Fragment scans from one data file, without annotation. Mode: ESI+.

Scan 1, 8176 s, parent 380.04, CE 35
> 50 %: 307.77,335.83,370.58,379.76
15–50 %: 213.00,261.73,290.05,291.79,305.96,320.03,322.98,336.93,338.21,339.08,351.72,353.78,354.84,356.13,356.85,361.21,361.97,372.78

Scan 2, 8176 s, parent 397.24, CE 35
> 50 %: 320.71,352.74,373.72,379.04,387.74
15–50 %: 318.99,322.09,322.97,324.37,334.96,339.13,340.99,351.92,353.87,354.88,355.80,368.63,369.75,370.73,382.57,386.04,388.49

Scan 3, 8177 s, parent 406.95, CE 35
> 50 %: 316.82,317.83,362.20,397.20,406.80
15–50 %: 334.19,335.13,335.86,346.11,351.15,362.97,363.88,364.85,365.91,366.66,378.82,380.67,381.55,382.96,388.30,388.96,398.06

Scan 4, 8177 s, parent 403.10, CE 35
> 50 %: 288.29,402.74
15–50 %: 358.20,358.95,359.97,361.88,379.29,379.90,385.18,393.24
≤ 15 %: 328.81,330.16,331.18,332.34,338.00,340.70,342.33,343.36,362.86,374.91,384.34,393.99

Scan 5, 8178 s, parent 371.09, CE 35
> 50 %: 347.80,352.88,370.75
15–50 %: 296.90,301.97,326.85,328.05,330.06,342.99,344.90,345.78,355.08,360.91,361.94,365.29,367.96
≤ 15 %: 281.12,300.84,310.39,353.86,358.91,364.05

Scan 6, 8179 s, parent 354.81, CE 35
> 50 %: 285.04
15–50 %: 266.98,354.92
≤ 15 %: 264.13,264.88,268.90,283.04,284.06,310.09,310.94,311.90,313.01,314.15,326.96,328.12,328.85,330.77,332.00,336.07,336.89,339.07,344.78

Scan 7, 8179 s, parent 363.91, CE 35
> 50 %: 318.75,319.80
15–50 %: 320.83,336.85,337.64,339.82,340.84,345.14,363.80
≤ 15 %: 246.87,278.48,290.12,291.91,304.06,306.06,307.12,321.92,335.93,346.09,351.54,354.05,358.04

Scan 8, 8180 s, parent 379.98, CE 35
> 50 %: 307.88,323.08,335.95
15–50 %: 261.95,267.08,289.89,291.69,319.66,335.09,336.93,338.07,351.91,354.01,361.98,370.08,370.90,379.86
≤ 15 %: 249.02,352.95,354.88,361.11,376.99

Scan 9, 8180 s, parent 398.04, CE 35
> 50 %: 373.95,397.88
15–50 %: 310.08,323.06,337.08,338.12,339.94,341.06,354.05,354.92,356.13,370.02,379.85,383.04,388.06
≤ 15 %: 326.96,330.54,339.10,353.44,357.13,374.80,391.48

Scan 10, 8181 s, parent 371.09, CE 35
> 50 %: 370.80
15–50 %: 326.90,327.90,328.79,329.76,347.82,352.85,355.15,365.71
≤ 15 %: 280.79,282.93,296.59,310.03,310.95,343.04,344.19,344.91,346.89,353.95,360.89,361.70,363.99

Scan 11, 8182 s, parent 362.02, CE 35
> 50 %: 317.96,318.93
15–50 %: 245.07,289.93,316.98,320.97,333.88,335.80,336.77,338.85,344.18,356.85,362.18
≤ 15 %: 271.23,288.92,306.04,334.90,343.47,349.60,352.60,354.86,358.65

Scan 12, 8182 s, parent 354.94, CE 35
> 50 %: 284.89
15–50 %: 266.97,310.64,355.03
≤ 15 %: 264.53,268.92,279.99,282.84,294.07,300.78,314.02,326.87,328.17,328.88,331.17,331.99,336.31,337.01,339.11,344.61,345.71,349.71

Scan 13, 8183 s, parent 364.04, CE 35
> 50 %: 319.86
15–50 %: 306.14,318.91,320.84,335.82,337.90,340.83,354.69,364.00
≤ 15 %: 273.88,289.95,291.08,292.01,305.40,307.68,321.77,322.94,338.90,346.09,355.75,358.82,360.88

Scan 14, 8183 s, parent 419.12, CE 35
> 50 %: 374.83,375.86,377.95,395.76,400.93,418.89
15–50 %: 274.17,274.96,329.75,345.07,346.92,357.08,359.00,360.23,374.00,376.90,390.70,392.73,393.72,400.10,407.01,409.74

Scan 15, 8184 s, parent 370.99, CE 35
> 50 %: 371.11
15–50 %: 296.92,298.84,310.21,311.27,314.61,326.11,326.92,328.16,329.12,330.03,344.96,345.87,346.83,347.83,352.32,353.12,359.50,361.78,364.81,365.82,368.01

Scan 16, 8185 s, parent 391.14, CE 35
> 50 %: 346.92,372.89,390.90
15–50 %: 317.97,318.93,346.17,347.92,349.88,362.98,365.06,365.72,367.01,367.80,382.17
≤ 15 %: 262.93,298.77,316.82,319.80,334.76,335.56,337.94,348.98

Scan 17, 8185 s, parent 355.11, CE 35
> 50 %: 284.96
15–50 %: 266.95,310.76,354.73
≤ 15 %: 265.03,269.03,282.90,312.94,313.98,326.93,328.23,328.91,329.82,330.81,331.80,336.72,339.23,344.73,345.91,346.94,350.18,351.89

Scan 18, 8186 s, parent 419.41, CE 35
> 50 %: 274.76,375.94,419.81
15–50 %: 148.96,292.97,329.93,345.06,347.03,360.85,374.97,377.03,377.91,378.77,390.75,391.87,393.16,395.96,400.98,401.87,405.97,407.69,417.42

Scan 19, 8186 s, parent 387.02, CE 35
> 50 %: 369.06,386.74
15–50 %: 269.91,298.03,320.06,327.00,327.84,342.36,343.15,345.90,361.08,361.89,363.65,368.32,376.92,377.65
≤ 15 %: 259.34,310.07,316.08,326.21,359.07,362.89

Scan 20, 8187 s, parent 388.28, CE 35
> 50 %: 344.01,346.88,364.79,369.99
15–50 %: 261.49,272.15,312.10,315.96,316.94,318.09,328.11,329.21,332.17,344.95,345.96,359.66,361.09,361.82,362.97,371.35,378.73,379.91

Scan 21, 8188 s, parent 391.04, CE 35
> 50 %: 390.69
15–50 %: 316.94,318.04,329.93,345.97,346.96,347.79,349.91,363.13,364.79,367.75,372.14,373.09,381.48,382.25
≤ 15 %: 262.07,300.90,319.03,324.13,331.07,348.76,365.78

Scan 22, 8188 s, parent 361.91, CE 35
> 50 %: 317.89,318.92
15–50 %: 244.96,272.98,287.03,289.06,289.97,301.18,304.08,316.79,319.99,333.71,335.26,336.04,336.84,338.09,343.14,344.09,350.09,351.81,355.85,361.92

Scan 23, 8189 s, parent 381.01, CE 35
> 50 %: 380.76
15–50 %: 246.77,262.94,291.17,322.82,325.07,336.93,339.95,352.76,354.86,356.20,357.95,362.03,363.05,370.93,371.58,377.19
≤ 15 %: 212.94,323.94,336.11,337.85,368.67

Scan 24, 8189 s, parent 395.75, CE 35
> 50 %: 318.99,354.04,371.87,377.16,395.96
15–50 %: 320.88,321.85,322.88,324.02,334.96,336.06,339.11,340.06,350.99,351.87,352.91,366.69,367.81,368.71,369.92,385.63,386.67

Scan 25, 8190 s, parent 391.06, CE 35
> 50 %: 390.73
15–50 %: 262.04,316.54,318.09,318.97,346.26,346.96,347.63,348.24,349.87,364.29,364.99,367.90,372.13,372.97
≤ 15 %: 317.39,320.05,326.19,330.33,365.74,366.85,385.04

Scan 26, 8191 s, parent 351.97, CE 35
> 50 %: 282.16,307.83,308.93,325.95,328.63,351.96
15–50 %: 290.14,293.96,294.95,295.96,307.19,309.91,323.86,326.83,327.87,332.13,333.15,334.04,341.74,345.14,346.49,347.39

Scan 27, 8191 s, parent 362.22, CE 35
> 50 %: 317.92
15–50 %: 289.87,290.86,318.89,320.88,335.85,336.75,338.80,344.00
≤ 15 %: 246.01,271.82,276.94,286.11,287.90,291.90,302.10,305.73,316.82,319.95,333.82,335.12,352.75

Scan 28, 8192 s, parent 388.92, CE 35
> 50 %: 344.01,346.06,364.79,370.04,371.14,388.98
15–50 %: 304.60,314.97,315.93,317.01,327.98,329.10,330.02,344.89,347.02,347.98,360.87,362.61,363.75,365.72,379.81,382.87

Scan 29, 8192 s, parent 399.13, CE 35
> 50 %: 354.80,380.89
15–50 %: 314.89,322.81,325.03,326.96,338.18,343.04,356.10,357.08,357.98,372.77,373.80,374.99,375.72,381.73,383.42,386.88,387.95,389.48,390.36,393.81

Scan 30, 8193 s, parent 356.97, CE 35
> 50 %: 284.89,285.92,286.95,356.93
15–50 %: 267.05,268.03,269.00,311.98,313.00,313.99,330.94,333.84,338.18,339.13,346.00,346.84,350.11
≤ 15 %: 295.96,317.94,332.95,344.58,347.78

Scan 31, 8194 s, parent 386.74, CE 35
> 50 %: 310.10,329.01,341.99,343.07,344.94,362.90,368.11,386.88
15–50 %: 252.13,270.04,275.93,297.99,314.09,316.16,322.12,326.17,327.11,328.02,344.05,362.06,369.06,376.86

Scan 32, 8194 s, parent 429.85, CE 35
> 50 %: 358.85
15–50 %: 319.03,341.01,342.03,358.18,359.78,406.69,412.04,429.90
≤ 15 %: 319.85,339.98,357.27,370.04,371.03,385.96,387.04,389.06,403.77,404.77,405.79,411.03,421.02

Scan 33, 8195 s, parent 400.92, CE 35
> 50 %: 382.12,400.90
15–50 %: 289.04,312.15,327.14,327.86,329.07,336.51,340.10,341.06,356.02,356.81,357.82,359.23,359.97,375.03,375.87,376.85,377.95,383.06,385.98,391.35

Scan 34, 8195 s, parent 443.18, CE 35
> 50 %: 425.03
15–50 %: 315.20,368.98,370.02,382.94,383.90,386.85,398.98,401.90,414.27,415.89,416.69,417.74,419.78,434.08
≤ 15 %: 330.50,355.70,370.85,387.81,398.08,400.90,404.57

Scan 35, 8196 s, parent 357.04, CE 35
> 50 %: 286.86,356.84
15–50 %: 268.98,285.05,286.07,312.90,313.98,331.08,333.80,339.06,346.84,351.38
≤ 15 %: 268.09,282.82,297.02,314.88,315.86,328.95,330.28,332.10,347.76,349.04

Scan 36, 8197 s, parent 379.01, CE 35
> 50 %: 322.13,323.02,335.02,335.79,378.75
15–50 %: 260.81,265.77,304.99,307.07,308.17,318.20,318.98,333.95,336.90,337.80,350.82,352.75,353.73,355.85,360.19,361.02,376.37

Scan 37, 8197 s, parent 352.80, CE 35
> 50 %: 282.18,329.79,333.94
15–50 %: 275.03,277.84,279.98,292.02,293.95,295.90,308.13,308.89,309.83,311.02,311.93,324.87,326.76,327.68,328.79,335.10,353.00
≤ 15 %: 280.90,283.03

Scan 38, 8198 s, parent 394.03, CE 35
> 50 %: 337.17,349.71,393.84
15–50 %: 275.42,303.75,319.97,321.94,331.85,334.16,338.03,341.11,350.88,351.77,352.74,365.78,367.65,368.58,369.66,370.97,375.83,384.73,390.56

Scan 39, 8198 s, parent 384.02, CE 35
> 50 %: 383.96
15–50 %: 309.93,312.00,313.24,324.04,327.13,340.19,341.44,342.54,355.99,357.82,359.86,360.88,365.46,366.08
≤ 15 %: 295.83,339.32,356.97,358.98,369.16,377.04,378.39

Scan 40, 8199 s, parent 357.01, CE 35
> 50 %: 286.81,356.99
15–50 %: 269.02,284.81,285.91,297.25,301.09,312.68,313.85,314.86,315.81,330.80,333.15,333.82,338.44,339.19,344.89,347.06
≤ 15 %: 266.62,322.03,342.03,354.85

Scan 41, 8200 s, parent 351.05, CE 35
> 50 %: 306.85,307.92,322.98,327.91,332.80,350.88
15–50 %: 275.15,276.98,289.15,291.02,292.85,294.84,309.00,309.96,325.02,325.87,326.97,336.22,338.04,340.86,345.04,347.51

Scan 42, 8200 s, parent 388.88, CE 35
> 50 %: 315.90,345.04,345.99,365.83,370.03,371.16,388.76
15–50 %: 272.01,315.04,316.97,328.10,329.06,330.13,331.19,332.01,343.92,346.97,347.85,360.48,364.65,379.07,386.00

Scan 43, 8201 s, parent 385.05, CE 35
> 50 %: 384.76
15–50 %: 340.92,342.02,342.99,361.82,366.75
≤ 15 %: 311.13,312.19,322.63,325.15,326.44,328.99,329.84,330.77,343.99,359.00,360.96,364.99,373.42,374.87,375.83,382.10

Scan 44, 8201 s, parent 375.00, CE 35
> 50 %: 330.95,333.77,357.15,374.86
15–50 %: 262.07,300.93,302.04,302.87,315.02,316.05,316.98,330.03,331.94,346.73,348.70,351.18,351.81,356.23,358.11,360.56,364.90,370.02

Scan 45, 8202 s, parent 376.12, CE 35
> 50 %: 331.85,357.90,375.75
15–50 %: 303.94,312.02,315.87,331.03,332.86,333.87,334.91,347.81,349.71,350.84,352.12,352.81,363.60
≤ 15 %: 260.09,288.98,317.26,366.74,370.66,374.56

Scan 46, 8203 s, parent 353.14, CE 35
> 50 %: 282.13,326.69,329.85,352.86
15–50 %: 280.82,283.01,294.98,308.83,309.88,310.91,311.92,324.90,327.95,335.01,343.02,347.29,348.03,350.59
≤ 15 %: 307.55,343.92,346.03,349.25

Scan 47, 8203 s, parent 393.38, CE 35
> 50 %: 302.92,318.96,321.82,337.07,348.90,349.81,351.81,369.82,374.86
15–50 %: 304.96,305.93,317.45,319.81,320.82,333.35,334.64,350.76,364.87,365.70,366.69,367.77,368.99

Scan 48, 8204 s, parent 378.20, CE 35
> 50 %: 322.02,333.08,333.84
15–50 %: 247.96,265.73,287.80,303.82,305.83,308.79,314.00,322.95,334.89,336.98,349.87,350.98,351.79,352.51,354.67,359.92
≤ 15 %: 317.93,319.00,367.81

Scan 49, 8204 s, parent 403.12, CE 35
> 50 %: 286.04,358.96,361.82,377.74,379.91,385.02
15–50 %: 273.84,312.92,328.89,329.87,335.36,341.13,342.07,343.11,344.92,358.33,360.03,376.76,379.13,384.10,390.84,393.90

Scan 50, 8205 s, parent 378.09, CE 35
> 50 %: 333.96
15–50 %: 290.05,305.82,307.21,322.11,332.92,334.88,349.76,351.84,352.88,354.87,359.86,377.90
≤ 15 %: 304.00,318.09,335.79,336.75,337.80,342.63,350.82,367.75,368.78

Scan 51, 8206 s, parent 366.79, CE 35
> 50 %: 321.86,322.95,340.75,348.03,366.90
15–50 %: 244.09,249.98,276.01,291.99,293.95,295.01,306.84,308.71,324.04,324.98,342.10,342.71,343.93,349.03,355.14,356.95,361.52

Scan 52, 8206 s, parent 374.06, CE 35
> 50 %: 329.85,330.97,350.73,356.05,373.94
15–50 %: 186.97,284.94,302.09,313.17,313.97,332.27,333.05,345.80,348.90,354.92,358.83,361.83,363.93,364.96,367.78,368.68,369.76

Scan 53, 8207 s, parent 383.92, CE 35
> 50 %: 383.69
15–50 %: 323.67,339.03,339.92,342.15,357.81,359.87,365.13,366.04
≤ 15 %: 293.13,295.97,310.98,311.97,327.02,328.02,340.99,356.88,358.80,360.90,372.01,378.98,381.38

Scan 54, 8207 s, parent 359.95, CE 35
> 50 %: 271.11,287.87,288.97,299.01,315.96,318.85,333.78,336.53,341.98,359.93
15–50 %: 244.08,286.90,299.97,300.94,303.03,315.13,316.78,317.89,334.76,341.22,350.08,351.31

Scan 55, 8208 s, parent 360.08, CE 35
> 50 %: 315.89,316.83,319.00,336.90,342.14,359.92
15–50 %: 244.01,271.40,284.91,286.04,287.94,290.00,300.03,301.89,303.28,317.83,331.88,333.69,335.81,341.38,349.41,350.69

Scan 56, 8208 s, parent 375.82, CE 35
> 50 %: 246.88,316.09,330.87,331.87,351.72,357.07,375.93
15–50 %: 257.10,300.83,302.92,318.06,333.89,334.89,346.78,347.87,348.90,349.85,352.76,357.90,359.13,365.77,369.11

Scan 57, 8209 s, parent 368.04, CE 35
> 50 %: 349.70,367.85
15–50 %: 277.66,279.75,287.67,296.03,297.84,298.88,323.17,323.93,325.07,326.13,339.84,341.67,342.78,344.82,350.50,355.71,358.73,362.64
≤ 15 %: 326.92,343.87

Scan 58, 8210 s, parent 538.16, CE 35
> 50 %: 519.88,521.03
15–50 %: 281.13,282.03,283.08,298.86,299.84,300.80
≤ 15 %: 221.02,298.21,415.38,416.15,417.13

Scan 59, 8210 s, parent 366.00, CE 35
> 50 %: 321.80,339.87,365.67
15–50 %: 245.16,253.12,275.79,292.09,293.94,295.61,296.87,306.05,310.06,321.15,322.94,338.88,340.82,342.54,347.32,348.01,349.26,360.53,362.61

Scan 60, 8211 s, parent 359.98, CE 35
> 50 %: 315.95,341.99,359.94
15–50 %: 244.11,271.21,285.97,288.05,288.97,299.95,302.07,303.27,305.08,314.87,316.92,317.76,318.80,333.78,334.83,336.84,341.09,347.74,354.71
